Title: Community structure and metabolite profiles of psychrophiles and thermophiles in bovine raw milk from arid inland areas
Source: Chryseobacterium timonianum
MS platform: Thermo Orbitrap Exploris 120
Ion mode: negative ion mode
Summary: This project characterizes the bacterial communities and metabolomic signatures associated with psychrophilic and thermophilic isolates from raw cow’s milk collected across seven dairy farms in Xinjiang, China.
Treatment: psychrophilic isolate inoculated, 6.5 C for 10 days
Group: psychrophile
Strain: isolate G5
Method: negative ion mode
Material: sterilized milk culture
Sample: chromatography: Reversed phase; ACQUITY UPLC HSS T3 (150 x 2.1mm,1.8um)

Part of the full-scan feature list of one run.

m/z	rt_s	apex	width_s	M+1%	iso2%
857.7300	366	2.7e4	4	-	-
469.1079	366	1.2e5	3	-	-
283.1917	366	1.1e5	3	-	-
353.2157	366	1.0e5	3	-	-
221.1548	366	3.9e4	3	-	-
726.6270	366	3.6e4	9	-	-
493.3392	366	3.6e4	4	-	-
848.5967	366	2.8e4	3	-	-
641.3774	366	2.7e4	2	-	-
329.1527	366	2.5e4	2	-	-
323.0215	366	1.1e5	40	-	-
512.0744	366	1.3e5	7	-	-
514.0714	366	1.0e5	4	-	-
856.6066	366	5.0e4	18	-	-
156.9780	366	4.2e4	20	-	-
885.5483	366	4.0e4	4	-	-
609.4237	366	3.8e4	4	-	-
902.5228	366	3.5e4	10	-	-
532.1315	366	2.6e4	3	-	-
271.1202	366	2.4e4	2	-	-
467.1254	367	1.1e5	27	-	-
753.5382	367	4.4e4	3	-	-
565.3964	367	4.2e4	5	-	-
137.0246	367	4.2e4	36	-	-
510.1024	367	3.5e4	7	-	-
137.9867	367	3.4e4	2	-	-
790.5973	367	3.1e4	2	-	-
829.5802	367	2.6e4	3	-	-
136.8631	367	6.1e4	42	-	-
667.1529	367	5.6e4	8	-	-
679.1530	367	5.1e4	2	-	-
577.1838	367	4.4e4	28	-	-
717.5280	367	3.7e4	8	-	-
218.9635	367	3.0e4	2	-	-
516.1252	367	2.9e4	5	-	-
134.0474	367	2.8e4	4	-	-
702.5086	367	2.6e4	9	-	-
895.1714	367	1.3e5	2	27	-
513.0756	367	6.1e4	7	-	-
912.1622	367	5.2e4	2	-	-
522.0662	367	4.0e4	26	-	-
142.9291	367	3.8e4	23	-	-
528.0880	367	3.6e4	5	-	-
309.1714	367	3.1e4	3	-	-
805.6247	367	3.0e4	4	-	-
114.0563	367	2.4e4	3	-	-
355.1948	368	1.0e5	3	29	-
757.1185	368	6.0e4	3	-	-
527.0919	368	3.9e4	19	-	-
426.2003	368	3.8e4	4	-	-
768.5571	368	3.6e4	5	-	-
565.3485	368	3.3e4	4	-	-
237.9165	368	3.0e4	2	-	-
855.5973	368	2.9e4	6	-	-
729.6450	368	2.8e4	2	-	-
599.0428	368	2.8e4	3	-	-
495.1556	368	1.5e5	2	-	-
784.1371	368	9.5e4	3	-	-
655.3292	368	6.0e4	2	-	-
856.6622	368	4.4e4	7	-	-
605.4801	368	3.5e4	2	-	-
745.6365	368	3.1e4	2	-	-
455.3535	368	3.0e4	3	-	-
370.3410	368	5.0e4	26	-	-
728.5252	368	4.4e4	9	-	-
675.3926	368	4.0e4	4	-	-
779.5632	368	2.7e4	2	-	-
599.1318	368	1.2e5	4	-	-
573.1069	368	7.8e4	6	-	-
671.1404	368	6.0e4	2	-	-
867.0715	368	5.0e4	4	-	-
657.1927	368	4.9e4	3	-	-
753.0987	368	4.5e4	2	-	-
528.1829	368	4.3e4	15	-	-
445.2433	368	4.3e4	3	-	-
789.5483	368	4.0e4	4	-	-
642.2694	368	3.6e4	12	-	-
693.1346	368	3.6e4	3	-	-
437.1471	368	2.7e4	2	-	-
712.4905	368	2.2e4	3	-	-
653.0693	369	1.8e5	5	33	-
698.1589	369	1.1e5	3	50	-
336.2314	369	5.2e4	1	-	-
457.0251	369	3.9e4	2	-	-
124.0405	369	3.7e4	1	-	-
623.2566	369	3.3e4	2	-	-
615.1432	369	8.0e4	11	-	-
159.9393	369	7.4e4	35	-	-
383.0711	369	5.6e4	14	-	-
747.5200	369	4.4e4	9	-	-
618.1596	369	3.9e4	4	-	-
545.0780	369	3.4e4	5	-	-
648.4698	369	3.1e4	4	-	-
332.2703	369	2.7e4	4	-	-
905.5412	370	3.8e4	12	-	-
708.1519	370	3.6e4	3	-	-
681.5097	370	3.5e4	3	-	-
369.1366	370	5.9e4	3	-	-
121.0297	370	5.6e4	13	-	-
601.4876	370	5.4e4	3	-	-
756.5580	370	4.5e4	6	-	-
697.4811	370	4.5e4	13	-	-
518.0835	370	4.1e4	2	-	-
939.7251	370	3.4e4	2	-	-
550.1112	370	1.3e5	2	-	-
959.1835	370	8.4e4	2	-	-
671.3516	370	5.8e4	2	-	-
832.1624	371	1.1e5	4	-	-
472.8826	371	6.6e4	2	-	-
523.0926	371	5.9e4	3	-	-
743.1648	371	5.6e4	5	-	-
821.1304	371	4.7e4	3	-	-
675.1120	371	4.2e4	6	-	-
528.3204	371	3.7e4	2	-	-
848.5971	371	3.3e4	3	-	-
667.1003	371	2.9e4	5	-	-
591.4640	371	1.6e5	29	-	-
299.0438	371	1.6e5	3	-	-
370.2026	371	1.1e5	2	-	-
315.0581	371	1.1e5	2	-	-
430.8710	371	1.0e5	2	-	-
614.1444	371	9.7e4	8	-	-
317.0724	371	7.8e4	2	-	-
351.0524	371	7.0e4	2	-	-
391.2164	371	6.7e4	12	-	-
478.8736	371	6.0e4	2	-	-
605.0460	371	5.0e4	9	-	-
426.8766	371	4.9e4	2	-	-
639.2012	371	4.5e4	3	-	-
397.0579	371	4.4e4	7	-	-
316.9077	371	4.2e4	2	-	-
474.8793	371	1.6e5	2	-	-
349.0552	371	1.5e5	2	-	-
345.0406	371	1.3e5	2	-	-
428.8739	371	1.1e5	3	-	-
476.8765	371	1.0e5	3	-	-
325.0184	371	6.2e4	12	-	-
611.1618	371	4.8e4	10	-	-
161.9358	371	4.7e4	3	-	-
491.8700	371	4.6e4	1	-	-
875.6733	371	4.0e4	3	-	-
641.0915	371	3.8e4	27	-	-
639.2845	371	3.8e4	6	-	-
773.5350	371	2.8e4	3	-	-
848.1490	371	9.6e4	3	-	-
931.0848	371	6.3e4	3	-	-
821.6321	371	5.6e4	20	-	-
346.0474	371	5.4e4	2	-	-
318.9048	371	4.4e4	3	-	-
218.9636	371	3.8e4	2	-	-
753.3718	371	3.5e4	7	-	-
414.2321	371	3.3e4	3	-	-
261.1248	372	1.2e5	2	-	-
155.8658	372	8.4e4	38	-	-
731.1660	372	7.4e4	6	-	-
817.1116	372	7.4e4	2	-	-
930.6096	372	4.9e4	12	-	-
794.5483	372	4.5e4	5	-	-
563.0671	372	4.4e4	9	-	-
768.5599	372	3.6e4	2	-	-
112.0518	372	3.2e4	3	-	-
410.2464	372	3.1e4	3	-	-
745.0772	372	1.1e5	4	36	-
403.3067	372	9.0e4	18	-	-
408.2182	372	4.6e4	12	-	-
192.9115	372	4.3e4	7	-	-
177.9033	372	3.3e4	3	-	-
762.1720	372	1.0e5	3	-	-
311.2232	372	6.8e4	8	-	-
693.1356	372	3.6e4	2	-	-
575.4720	372	3.2e4	6	-	-
553.1778	373	4.9e4	2	-	-
725.0697	373	3.5e4	9	-	-
607.4228	373	9.9e4	18	-	-
717.5280	373	5.8e4	2	-	-
734.6081	373	4.6e4	15	-	-
232.9248	373	4.5e4	31	-	-
885.1429	373	4.4e4	3	-	-
708.1518	373	4.2e4	3	-	-
744.5550	373	4.3e4	13	-	-
137.0245	373	3.6e4	2	-	-
257.0695	373	3.4e4	3	-	-
745.6362	373	3.3e4	3	-	-
100.9611	373	5.7e4	29	-	-
244.9856	373	5.4e4	14	-	-
173.8289	373	5.4e4	6	-	-
588.3285	373	4.0e4	18	-	-
807.1787	373	3.8e4	2	-	-
537.3472	373	3.3e4	2	-	-
285.1117	374	1.8e5	2	-	-
912.1616	374	1.0e5	3	-	-
393.2678	374	6.1e4	37	-	-
700.4151	374	5.8e4	9	-	-
239.0672	374	5.0e4	12	-	-
616.1431	374	4.8e4	15	-	-
280.2368	374	4.5e4	2	-	-
769.1144	374	4.3e4	2	-	-
699.1698	374	3.8e4	3	-	-
850.6019	374	3.2e4	20	-	-
130.0875	374	1.4e5	67	-	-
250.1350	374	1.3e5	2	-	-
795.1783	374	9.9e4	3	-	-
287.1088	374	8.4e4	2	-	-
442.1039	374	6.8e4	24	-	-
605.2964	374	5.9e4	17	-	-
264.1243	374	5.8e4	2	-	-
743.5457	374	5.4e4	13	-	-
608.4261	374	4.3e4	8	-	-
475.2002	374	4.2e4	11	-	-
715.1295	374	3.5e4	2	-	-
587.1021	374	1.5e5	2	-	-
348.2757	374	1.3e5	16	-	-
669.0621	374	1.2e5	2	-	-
824.5784	374	6.6e4	13	-	-
675.3941	374	4.7e4	3	-	-
679.1531	374	4.6e4	5	-	-
577.1848	374	3.8e4	5	-	-
910.1215	374	3.8e4	1	-	-
322.2473	375	8.2e4	1	-	-
182.9887	375	5.3e4	8	-	-
639.2834	375	4.7e4	5	-	-
623.4540	375	4.7e4	4	-	-
171.1028	375	4.4e4	3	-	-
686.4781	375	4.2e4	2	-	-
338.2472	375	4.1e4	2	-	-
520.0674	375	1.7e5	55	-	-
826.1844	375	1.2e5	2	-	-
529.3168	375	5.8e4	3	-	-
799.1653	375	5.5e4	1	-	-
702.5092	375	4.5e4	3	-	-
725.0704	375	4.3e4	2	-	-
313.0906	375	3.6e4	2	-	-
202.0440	375	5.3e4	4	-	-
327.2548	375	3.9e4	2	-	-
256.0733	375	3.6e4	2	-	-
710.2083	375	3.3e4	1	-	-
483.2061	375	1.5e5	2	-	-
346.2600	375	8.5e4	2	-	-
299.2230	375	8.3e4	3	-	-
209.0671	375	5.5e4	13	-	-
516.1254	375	4.6e4	9	-	-
521.1173	375	4.6e4	2	-	-
140.9863	375	3.9e4	3	-	-
153.8687	376	1.2e5	40	-	-
309.1534	376	9.5e4	3	-	-
145.9237	376	8.4e4	52	-	-
632.3154	376	5.6e4	16	-	-
411.3846	376	4.7e4	12	-	-
523.3318	376	4.7e4	2	-	-
794.5492	376	4.5e4	1	-	-
881.1237	376	4.0e4	2	-	-
482.3338	376	3.9e4	3	-	-
397.2385	376	3.2e4	2	-	-
469.3326	376	1.4e5	3	29	-
473.2830	376	1.3e5	2	37	-
714.1300	376	5.4e4	9	-	-
533.3157	376	5.2e4	17	-	-
923.2052	376	4.9e4	2	-	-
638.2881	376	4.4e4	5	-	-
902.2045	376	3.7e4	2	-	-
121.9998	376	5.2e4	2	-	-
769.1141	376	4.7e4	3	-	-
792.6139	376	4.6e4	3	-	-
303.2333	376	4.4e4	14	-	-
125.9001	376	4.3e4	3	-	-
294.2159	376	4.2e4	3	-	-
437.2679	377	6.2e4	5	-	-
827.5641	377	4.3e4	5	-	-
816.6163	377	3.5e4	2	-	-
464.1084	377	4.2e4	7	-	-
510.1021	377	3.8e4	10	-	-
651.1180	377	1.8e5	3	-	-
859.1903	377	7.9e4	4	-	-
976.1748	377	6.8e4	3	-	-
653.3132	377	6.4e4	2	-	-
320.2316	377	4.7e4	2	-	-
527.0934	377	4.5e4	3	-	-
740.5249	377	3.9e4	1	-	-
701.5338	377	8.1e4	5	-	-
890.1961	377	7.7e4	3	-	-
653.1154	377	7.4e4	2	-	-
285.2436	377	7.4e4	8	-	-
592.4674	377	7.2e4	29	-	-
102.9322	377	6.5e4	39	-	-
729.6449	377	5.2e4	6	-	-
863.1770	377	5.1e4	1	-	-
922.6909	377	4.7e4	5	-	-
174.9561	377	4.6e4	4	-	-
753.5374	377	4.4e4	3	-	-
731.5804	377	3.9e4	3	-	-
142.9291	377	3.8e4	3	-	-
648.4699	377	3.4e4	3	-	-
551.3086	378	1.5e5	16	-	-
601.3638	378	1.2e5	2	-	-
713.1302	378	8.2e4	9	-	-
871.1070	378	4.8e4	1	-	-
905.5417	378	4.7e4	7	-	-
621.2730	378	4.2e4	4	-	-
761.4014	378	4.0e4	2	-	-
521.0655	378	1.2e5	34	40	-
884.5421	378	6.4e4	10	-	-
151.0151	378	6.3e4	15	-	-
585.1302	378	5.8e4	5	-	-
767.1125	378	5.2e4	3	-	-
403.1274	378	1.4e5	22	-	-
722.5129	378	8.0e4	10	-	-
738.5062	378	7.8e4	13	-	-
716.1589	378	6.6e4	4	-	-
645.3892	378	6.4e4	2	-	-
856.6621	378	6.0e4	7	-	-
811.4102	378	5.1e4	6	-	-
483.3286	378	5.0e4	16	-	-
753.3710	378	4.6e4	6	-	-
471.1201	379	1.3e5	2	-	-
450.1353	379	1.3e5	21	-	-
232.9248	379	5.2e4	6	-	-
129.0558	379	4.8e4	4	-	-
165.0195	379	4.3e4	3	-	-
655.1613	379	8.3e4	8	-	-
768.5587	379	4.8e4	8	-	-
528.1825	379	4.7e4	4	-	-
140.9831	379	4.4e4	43	-	-
515.1241	379	1.2e5	11	-	-
923.2035	379	7.4e4	4	-	-
702.5103	379	5.6e4	3	-	-
675.1117	379	5.4e4	4	-	-
544.2806	379	5.2e4	8	-	-
711.4845	380	1.4e5	8	49	44
699.3820	380	6.5e4	3	-	-
954.2082	380	6.0e4	2	-	-
141.9239	380	5.5e4	3	-	-
323.1539	380	5.0e4	14	-	-
620.2775	380	3.9e4	2	-	-
741.0577	380	1.6e5	2	52	-
718.0839	380	3.8e4	3	-	-
825.0839	380	1.3e5	2	-	-
812.9872	380	1.2e5	2	-	-
503.0997	380	1.1e5	25	-	-
649.1423	380	8.1e4	4	-	-
365.2366	380	7.7e4	2	-	-
717.1242	380	5.5e4	2	-	-
677.4067	380	5.3e4	1	-	-
827.5636	380	5.2e4	4	-	-
575.4712	380	4.3e4	4	-	-
758.0475	381	8.1e4	2	-	-
807.5940	381	7.8e4	18	-	-
325.2387	381	5.9e4	3	-	-
100.9611	381	4.9e4	5	-	-
187.0977	381	4.1e4	3	-	-
528.2923	381	3.6e4	2	-	-
848.5945	381	3.6e4	2	-	-
847.4761	381	7.0e4	8	-	-
423.2339	381	6.9e4	3	-	-
794.5479	381	3.9e4	4	-	-
373.0452	381	7.0e4	3	-	-
442.1042	381	5.0e4	2	-	-
303.2333	381	4.3e4	3	-	-
930.6095	381	4.3e4	2	-	-
183.0048	381	3.6e4	2	-	-
470.9958	381	7.9e4	3	-	-
855.6602	381	7.8e4	29	-	-
472.9932	381	5.9e4	2	-	-
383.0712	381	4.8e4	3	-	-
902.5226	381	4.8e4	2	-	-
174.0490	381	4.8e4	1	-	-
935.1182	381	4.0e4	3	-	-
747.5668	382	6.1e4	22	-	-
769.1143	382	5.2e4	3	-	-
745.5031	382	4.3e4	2	-	-
756.5951	382	4.1e4	6	-	-
651.0874	382	5.5e4	11	-	-
156.9779	382	5.0e4	9	-	-
850.6023	382	4.7e4	4	-	-
299.0265	382	3.7e4	3	-	-
889.0967	382	1.7e5	3	-	-
861.1010	382	1.3e5	3	-	-
779.1427	383	1.4e5	2	-	-
713.1574	383	8.1e4	3	-	-
179.0562	383	7.4e4	29	-	-
209.0670	383	4.4e4	3	-	-
671.0831	383	4.1e4	4	-	-
814.5611	383	7.3e4	39	-	-
857.1745	383	6.7e4	3	-	-
699.3833	383	6.0e4	2	-	-
100.2463	383	5.5e4	2	-	-
395.2654	383	5.3e4	20	-	-
129.0559	383	4.8e4	3	-	-
447.1571	383	4.6e4	3	-	-
857.6208	383	4.4e4	7	-	-
122.0249	383	4.2e4	2	-	-
868.6454	383	7.6e4	20	-	-
960.1870	383	7.3e4	2	-	-
630.3065	383	5.6e4	1	-	-
662.4748	383	5.3e4	4	-	-
761.4009	383	5.1e4	3	-	-
657.1204	383	4.6e4	3	-	-
811.3403	383	4.5e4	2	-	-
612.1168	383	4.3e4	3	-	-
469.3325	383	9.1e4	3	-	-
683.3733	383	7.5e4	3	-	-
